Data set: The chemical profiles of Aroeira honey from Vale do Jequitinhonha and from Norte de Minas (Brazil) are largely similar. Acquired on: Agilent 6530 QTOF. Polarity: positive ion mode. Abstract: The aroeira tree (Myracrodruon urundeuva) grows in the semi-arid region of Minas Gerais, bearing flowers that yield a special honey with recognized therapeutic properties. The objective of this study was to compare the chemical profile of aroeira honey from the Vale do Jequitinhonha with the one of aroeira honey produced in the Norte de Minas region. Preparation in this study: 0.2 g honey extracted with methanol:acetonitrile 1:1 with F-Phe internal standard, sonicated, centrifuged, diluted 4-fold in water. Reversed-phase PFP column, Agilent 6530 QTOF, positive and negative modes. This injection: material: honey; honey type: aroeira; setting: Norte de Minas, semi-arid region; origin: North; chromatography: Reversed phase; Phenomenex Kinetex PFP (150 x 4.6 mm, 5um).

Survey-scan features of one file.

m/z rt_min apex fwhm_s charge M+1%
105.034 9.34 1.3e3 11 - -
275.143 9.34 1.1e3 7 - -
347.163 9.34 1.0e3 9 - -
349.098 9.35 2.0e3 24 - -
130.065 9.35 1.4e3 13 - -
313.123 9.35 1.1e3 21 - -
329.112 9.35 1.1e3 10 - -
167.034 9.35 9.8e2 18 - -
286.202 9.36 3.4e3 4 - -
265.004 9.36 2.6e3 4 - -
329.169 9.36 1.5e3 4 - -
399.127 9.36 1.5e3 8 - -
365.105 9.36 1.4e3 10 - -
127.072 9.36 1.1e3 4 - -
111.045 9.36 9.8e2 13 - -
158.096 9.36 9.4e2 10 - -
194.974 9.37 3.7e3 4 - -
107.050 9.37 3.0e3 5 - -
251.014 9.37 1.8e3 5 - -
445.161 9.37 1.5e3 22 - -
421.018 9.37 1.4e3 3 - -
147.984 9.37 1.3e3 5 - -
316.976 9.37 1.3e3 4 - -
358.156 9.37 1.3e3 5 - -
177.994 9.37 1.1e3 4 - -
382.143 9.37 1.0e3 8 - -
379.100 9.38 3.8e3 4 - -
191.002 9.38 3.5e3 3 - -
399.042 9.38 1.7e3 4 - -
149.058 9.38 1.7e3 3 - -
153.028 9.38 1.5e3 5 - -
265.100 9.38 1.4e3 6 - -
123.044 9.38 1.1e3 5 - -
335.101 9.38 1.1e3 12 - -
257.134 9.38 1.1e3 13 - -
223.098 9.38 9.3e2 6 - -
218.998 9.38 3.7e3 5 - -
371.170 9.38 2.3e3 4 - -
249.026 9.38 1.9e3 5 - -
431.177 9.38 1.3e3 3 - -
163.979 9.38 1.3e3 5 - -
204.011 9.38 1.2e3 4 - -
300.997 9.38 1.2e3 3 - -
156.081 9.38 9.7e2 6 - -
244.048 9.38 9.6e2 6 - -
110.071 9.39 1.4e3 19 - -
430.153 9.39 1.3e3 7 - -
137.965 9.39 1.1e3 21 - -
373.183 9.40 3.7e3 4 1 24
371.229 9.40 2.5e3 4 - -
414.270 9.40 1.1e3 16 - -
388.256 9.41 1.3e3 4 - -
132.106 9.41 1.2e3 2 - -
265.095 9.41 1.2e3 5 - -
139.075 9.42 1.5e3 19 - -
309.125 9.42 1.2e3 9 - -
349.181 9.42 1.2e3 5 - -
279.160 9.42 1.2e3 14 - -
127.039 9.42 1.0e3 23 - -
329.116 9.42 1.0e3 12 - -
349.101 9.43 1.6e3 5 - -
183.092 9.44 1.2e3 5 - -
304.141 9.45 1.1e3 4 - -
251.118 9.46 2.5e3 5 - -
283.164 9.46 1.6e3 5 - -
261.045 9.46 1.1e3 16 - -
176.071 9.46 1.1e3 4 - -
197.014 9.46 1.0e3 4 - -
166.961 9.46 9.8e2 14 - -
162.115 9.46 9.4e2 9 - -
302.191 9.47 9.7e2 4 - -
211.087 9.48 1.3e3 6 - -
267.121 9.48 1.2e3 6 - -
267.062 9.49 1.4e3 8 - -
425.160 9.49 1.3e3 4 - -
253.136 9.49 1.4e3 5 - -
201.125 9.49 1.2e3 10 - -
267.118 9.49 1.2e3 7 - -
411.157 9.50 4.2e3 4 1 29
407.190 9.50 2.1e3 5 - -
126.949 9.50 9.6e2 18 - -
431.180 9.51 1.7e3 7 - -
170.997 9.51 1.2e3 4 - -
245.135 9.51 1.2e3 7 - -
245.077 9.51 1.1e3 14 - -
134.894 9.51 1.0e3 28 - -
188.071 9.52 4.1e3 4 - -
381.145 9.52 3.1e3 6 - -
352.110 9.52 2.5e3 8 - -
373.155 9.52 2.0e3 5 1 31
261.129 9.52 1.8e3 38 - -
311.120 9.52 1.7e3 7 - -
267.064 9.52 1.3e3 3 - -
307.080 9.52 1.3e3 3 - -
231.084 9.52 1.0e3 7 - -
335.101 9.52 1.0e3 6 - -
337.091 9.54 2.5e3 5 - -
367.079 9.54 1.7e3 4 - -
239.084 9.54 1.7e3 6 - -
116.931 9.54 1.3e3 31 - -
476.182 9.54 1.2e3 4 - -
216.126 9.55 1.3e3 19 - -
464.178 9.55 1.1e3 14 - -
348.131 9.55 1.0e3 9 - -
109.066 9.55 3.5e3 4 - -
473.192 9.55 2.1e3 6 1 39
201.123 9.55 1.4e3 10 - -
152.071 9.56 3.4e3 4 - -
243.114 9.56 1.5e3 3 - -
116.051 9.56 1.5e3 3 - -
273.127 9.57 2.5e3 7 - -
421.168 9.57 1.2e3 3 - -
172.038 9.57 1.1e3 6 - -
126.967 9.57 1.1e3 15 - -
120.044 9.58 2.2e3 5 - -
179.072 9.58 1.3e3 6 - -
274.111 9.58 1.2e3 6 - -
133.065 9.58 9.4e2 6 - -
449.192 9.59 2.3e3 19 1 34
297.238 9.59 1.5e3 5 - -
447.176 9.60 1.4e3 18 - -
209.079 9.60 1.1e3 6 - -
123.081 9.60 2.4e3 9 - -
260.092 9.60 1.8e3 4 - -
225.105 9.60 1.3e3 6 - -
335.102 9.60 1.1e3 6 - -
161.064 9.60 1.0e3 3 - -
128.051 9.60 1.0e3 4 - -
118.065 9.60 1.0e3 5 - -
211.087 9.61 1.7e3 28 - -
394.139 9.61 1.6e3 4 - -
143.072 9.61 9.7e2 4 - -
319.172 9.62 2.9e3 4 - -
249.111 9.62 1.0e3 2 - -
152.983 9.62 1.0e3 9 - -
123.079 9.63 1.5e3 6 - -
345.148 9.63 1.4e3 4 - -
214.180 9.63 1.1e3 6 - -
151.075 9.63 1.1e3 6 - -
207.035 9.63 9.6e2 6 - -
145.177 9.64 2.8e3 4 - -
293.099 9.64 1.8e3 4 - -
173.106 9.64 1.8e3 5 - -
311.115 9.64 1.7e3 6 - -
273.182 9.64 1.1e3 11 - -
349.184 9.64 1.1e3 8 - -
153.140 9.64 1.0e3 6 - -
391.283 9.64 1.0e3 5 - -
244.943 9.65 1.8e3 22 - -
276.179 9.65 1.6e3 4 - -
233.135 9.65 1.2e3 4 - -
105.068 9.65 9.8e2 3 - -
107.050 9.65 9.5e2 19 - -
158.096 9.65 2.2e3 6 - -
353.109 9.66 1.6e3 8 - -
393.300 9.66 1.5e3 16 - -
111.044 9.66 1.4e3 6 - -
413.076 9.66 1.2e3 16 - -
560.225 9.66 9.9e2 6 - -
363.112 9.67 1.2e3 22 - -
110.070 9.67 9.5e2 4 - -
334.223 9.68 3.1e3 4 - -
245.134 9.68 1.1e3 7 - -
166.087 9.68 1.1e3 5 - -
244.940 9.69 2.0e3 9 - -
335.097 9.69 1.1e3 3 - -
411.165 9.69 9.9e2 5 - -
367.128 9.70 1.4e3 9 - -
153.137 9.70 1.0e3 16 - -
379.098 9.70 9.9e2 5 - -
140.956 9.71 1.1e3 21 - -
233.135 9.71 9.4e2 10 - -
195.065 9.71 2.0e3 4 - -
313.121 9.72 1.1e3 7 - -
128.144 9.72 9.8e2 12 - -
149.059 9.73 2.5e3 8 - -
349.139 9.74 3.2e3 11 - -
239.082 9.74 1.6e3 20 - -
289.126 9.74 1.2e3 15 - -
150.111 9.74 9.7e2 6 - -
223.093 9.74 9.6e2 11 - -
144.100 9.74 9.4e2 6 - -
209.116 9.75 2.3e3 4 - -
128.952 9.75 1.8e3 27 - -
315.155 9.75 1.6e3 24 - -
212.120 9.75 9.9e2 6 - -
533.217 9.76 1.8e3 5 - -
371.122 9.76 1.6e3 8 - -
265.100 9.76 1.3e3 18 - -
201.124 9.76 1.2e3 5 - -
441.806 9.76 1.0e3 6 - -
162.112 9.76 9.7e2 21 - -
245.093 9.76 9.6e2 5 - -
134.942 9.76 9.4e2 14 - -
215.125 9.76 1.3e3 7 - -
345.151 9.76 1.1e3 4 - -
253.105 9.77 2.7e3 5 - -
533.221 9.77 1.8e3 6 - -
127.074 9.77 1.5e3 36 - -
243.940 9.77 1.0e3 4 - -
514.160 9.77 1.0e3 7 - -
151.114 9.77 1.0e3 8 - -
297.125 9.78 1.5e3 5 - -
299.138 9.78 1.2e3 6 - -
432.281 9.79 1.9e3 4 - -
225.105 9.80 2.3e3 5 - -
293.102 9.80 2.0e3 4 - -
415.255 9.80 2.0e3 4 - -
382.146 9.80 1.7e3 8 - -
332.130 9.80 1.5e3 5 - -
409.186 9.80 1.4e3 3 - -
160.075 9.80 1.1e3 9 - -
311.113 9.81 4.0e3 5 1 33
225.102 9.81 2.9e3 4 - -
307.050 9.81 1.2e3 3 - -
152.982 9.81 1.0e3 10 - -
367.135 9.81 1.0e3 5 - -
127.038 9.82 1.5e3 18 - -
395.161 9.82 1.4e3 5 - -
493.182 9.82 1.0e3 7 - -
360.165 9.82 9.3e2 3 - -
229.098 9.82 2.1e3 4 - -
239.085 9.82 1.7e3 11 - -
244.943 9.82 1.6e3 8 - -
213.100 9.82 1.4e3 4 - -
216.980 9.82 1.2e3 15 - -
305.157 9.82 1.2e3 3 - -
207.031 9.82 1.1e3 15 - -
283.156 9.83 1.8e3 3 - -
136.112 9.83 1.5e3 6 - -
104.107 9.83 1.0e3 18 - -
237.110 9.84 1.1e3 2 - -
273.125 9.85 3.7e3 6 - -
393.294 9.85 1.6e3 8 - -
335.106 9.85 1.4e3 7 - -
105.033 9.85 1.1e3 13 - -
269.092 9.85 1.1e3 3 - -
273.122 9.86 3.2e3 5 - -
227.119 9.86 1.6e3 7 - -
128.071 9.86 1.5e3 5 - -
379.101 9.86 1.0e3 3 - -
451.215 9.87 1.9e3 4 - -
109.074 9.87 1.4e3 16 - -
273.183 9.87 1.2e3 16 - -
137.058 9.87 1.1e3 6 - -
361.116 9.87 1.2e3 5 - -
244.940 9.89 1.6e3 6 - -
349.181 9.89 1.2e3 13 - -
234.148 9.89 9.5e2 9 - -
209.116 9.90 3.9e3 7 - -
265.097 9.90 1.3e3 13 - -
265.027 9.90 1.1e3 9 - -
204.138 9.90 1.0e3 5 - -
349.100 9.91 2.2e3 25 - -
329.172 9.91 1.9e3 38 - -
131.085 9.91 1.9e3 5 - -
307.114 9.91 1.3e3 4 - -
105.071 9.91 1.3e3 9 - -
186.152 9.91 9.9e2 3 - -
217.104 9.92 1.5e3 8 - -
126.967 9.92 1.3e3 13 - -
365.114 9.92 1.3e3 4 - -
163.115 9.92 9.5e2 8 - -
149.096 9.92 2.6e3 5 - -
191.108 9.92 1.6e3 5 - -
121.102 9.92 1.4e3 3 - -
152.903 9.92 1.1e3 29 - -
125.096 9.93 1.3e3 8 - -
465.192 9.93 1.2e3 5 - -
123.081 9.93 9.8e2 4 - -
142.123 9.94 3.2e3 5 - -
304.176 9.94 3.0e3 5 - -
170.119 9.94 1.1e3 4 - -
193.930 9.94 1.0e3 6 - -
251.088 9.94 9.6e2 6 - -
135.044 9.95 3.4e3 8 - -
518.163 9.95 1.3e3 12 - -
352.216 9.95 1.2e3 4 - -
111.089 9.95 1.2e3 11 - -
269.129 9.96 3.7e3 5 - -
141.959 9.96 1.2e3 22 - -
210.114 9.96 1.2e3 3 - -
119.085 9.96 1.1e3 8 - -
257.129 9.97 2.2e3 3 - -
348.106 9.97 1.6e3 11 - -
316.137 9.97 9.3e2 4 - -
391.157 9.98 1.4e3 5 - -
116.072 9.98 1.3e3 7 - -
361.107 9.98 1.3e3 4 - -
446.799 9.98 1.0e3 4 - -
477.823 9.98 9.5e2 39 - -
186.148 9.98 1.5e3 11 - -
216.125 9.98 9.9e2 9 - -
158.060 9.99 3.9e3 4 - -
110.105 9.99 9.7e2 5 - -
159.065 10.00 2.0e3 6 - -
194.116 10.00 1.8e3 7 - -
226.141 10.00 1.8e3 5 - -
385.159 10.00 1.4e3 4 - -
134.893 10.00 1.3e3 16 - -
384.155 10.01 3.2e3 5 - -
309.123 10.01 1.7e3 5 - -
315.155 10.01 1.2e3 4 - -
439.150 10.01 1.2e3 5 - -
243.942 10.01 1.1e3 10 - -
220.134 10.01 1.1e3 3 - -
335.100 10.02 1.5e3 14 - -
289.164 10.02 1.4e3 9 - -
391.283 10.02 1.4e3 34 - -
373.036 10.02 1.3e3 9 - -
399.156 10.02 1.1e3 6 - -
121.096 10.03 1.1e3 5 - -
130.065 10.04 3.9e3 19 - -
429.163 10.05 1.4e3 7 - -
373.040 10.05 1.3e3 4 - -
348.111 10.06 1.4e3 4 - -
273.093 10.06 1.2e3 12 - -
333.149 10.07 2.2e3 11 - -
259.151 10.07 1.5e3 11 - -
429.169 10.07 1.5e3 8 - -
167.067 10.07 1.4e3 4 - -
308.142 10.07 1.3e3 3 - -
307.057 10.07 1.0e3 4 - -
179.070 10.08 3.0e3 4 - -
255.111 10.08 2.8e3 5 - -
363.200 10.08 2.2e3 5 - -
151.111 10.08 2.1e3 5 - -
155.033 10.08 1.9e3 4 - -
447.175 10.08 1.4e3 14 - -
133.101 10.08 1.3e3 9 - -
159.086 10.08 1.1e3 7 - -
201.125 10.08 9.7e2 5 - -
209.115 10.09 4.2e3 4 - -
132.044 10.09 2.0e3 5 - -
367.131 10.09 1.8e3 8 - -
259.154 10.09 1.0e3 7 - -
104.107 10.09 9.8e2 5 - -
355.173 10.09 3.7e3 4 - -
194.081 10.09 2.9e3 4 - -
383.098 10.09 2.4e3 4 - -
423.087 10.09 1.8e3 4 - -
335.105 10.09 1.5e3 4 - -
105.034 10.09 1.4e3 8 - -
136.076 10.09 1.4e3 6 - -
160.078 10.09 1.3e3 4 - -
303.147 10.09 1.2e3 7 - -
100.935 10.09 1.2e3 3 - -
114.066 10.09 9.5e2 11 - -
362.197 10.10 2.7e3 3 - -
206.081 10.10 2.3e3 4 - -
133.065 10.10 1.8e3 5 - -
431.182 10.10 1.8e3 4 - -
176.072 10.10 1.4e3 4 - -
111.080 10.10 1.2e3 6 - -
109.029 10.10 1.1e3 11 - -
413.072 10.10 1.1e3 8 - -
300.125 10.11 2.9e3 4 - -
127.039 10.11 2.3e3 6 - -
150.092 10.11 2.2e3 4 - -
254.116 10.11 1.7e3 4 - -
150.110 10.11 1.1e3 4 - -
176.091 10.11 1.0e3 3 - -
126.948 10.11 9.5e2 22 - -
300.121 10.12 2.8e3 4 - -
148.076 10.12 1.9e3 5 - -
261.053 10.12 1.0e3 4 - -
313.178 10.12 9.5e2 11 - -
121.084 10.13 2.6e3 5 - -
146.058 10.13 1.3e3 4 - -
315.151 10.13 1.3e3 4 - -
107.049 10.13 9.8e2 25 - -
167.036 10.13 9.4e2 12 - -
459.280 10.14 1.9e3 3 - -
476.308 10.14 1.6e3 5 - -
136.112 10.14 1.2e3 10 - -
114.094 10.14 1.2e3 4 - -
287.137 10.14 1.1e3 4 - -
197.070 10.14 9.7e2 6 - -
267.114 10.14 3.8e3 6 1 21
333.186 10.14 2.3e3 12 - -
289.123 10.14 9.4e2 6 - -
103.055 10.15 1.6e3 6 - -
257.130 10.15 1.6e3 5 - -
194.116 10.15 9.4e2 4 - -
455.182 10.16 3.3e3 4 1 32
348.105 10.16 1.9e3 15 - -
110.070 10.16 1.4e3 14 - -
353.304 10.16 1.1e3 13 - -
227.110 10.17 2.3e3 10 - -
259.150 10.17 1.4e3 11 - -
308.113 10.17 1.4e3 23 - -
211.030 10.17 1.4e3 4 - -
365.107 10.17 1.2e3 25 - -
204.888 10.17 9.6e2 19 - -
138.092 10.18 2.0e3 4 - -
134.061 10.18 1.6e3 5 - -
134.097 10.18 1.2e3 5 - -
213.072 10.18 9.6e2 7 - -
309.161 10.19 3.8e3 5 1 27
414.167 10.19 2.0e3 5 - -
